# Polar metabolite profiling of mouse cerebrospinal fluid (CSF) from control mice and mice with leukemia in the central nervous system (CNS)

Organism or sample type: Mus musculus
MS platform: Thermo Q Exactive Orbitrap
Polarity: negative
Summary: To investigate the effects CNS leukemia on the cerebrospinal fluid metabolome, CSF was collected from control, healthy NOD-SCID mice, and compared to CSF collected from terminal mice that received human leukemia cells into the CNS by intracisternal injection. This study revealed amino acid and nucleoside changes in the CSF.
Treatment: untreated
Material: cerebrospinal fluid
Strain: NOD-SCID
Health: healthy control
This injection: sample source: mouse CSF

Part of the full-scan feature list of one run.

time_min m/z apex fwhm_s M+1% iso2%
9.04 166.044 5.4e7 11 - -
9.04 293.052 1.5e7 20 - -
9.04 336.063 1.0e7 17 - -
9.04 331.089 6.4e6 8 - -
9.06 352.058 9.5e6 14 - -
9.07 353.054 3.7e7 14 - -
9.09 89.024 1.9e7 14 - -
9.09 179.056 7.4e6 16 8 -
9.12 337.059 4.0e7 17 11 -
9.12 309.064 3.7e7 19 12 -
9.12 353.090 8.8e6 14 - -
9.12 113.024 8.1e6 19 - -
9.12 335.062 6.3e6 14 - -
9.12 435.079 6.2e6 12 22 -
9.14 265.057 3.4e7 11 10 2
9.14 439.091 1.3e7 8 17 5
9.14 245.030 2.0e7 19 - -
9.14 349.078 1.4e7 27 14 -
9.14 321.083 6.8e6 11 10 -
9.14 127.004 6.2e6 36 - -
9.20 159.030 6.2e6 29 - -
9.22 394.966 4.6e7 3 15 8
9.22 106.996 1.5e7 59 - -
9.22 307.048 7.0e6 16 14 -
9.22 124.040 6.6e6 54 - -
9.25 119.035 1.5e7 10 - -
9.25 123.999 7.3e6 65 - -
9.25 91.040 6.9e6 21 - -
9.28 145.062 1.5e8 13 5 -
9.28 127.051 9.1e6 13 7 -
9.28 337.042 7.4e6 22 - -
9.33 175.025 1.5e8 5 - -
9.33 101.024 2.9e7 21 - -
9.33 217.047 1.9e7 11 8 -
9.33 119.035 1.5e7 5 - -
9.33 120.067 8.9e6 21 - -
9.33 217.036 8.4e6 13 10 -
9.36 124.007 1.9e7 13 - -
9.36 96.970 1.7e7 29 - -
9.38 367.053 4.4e7 14 13 3
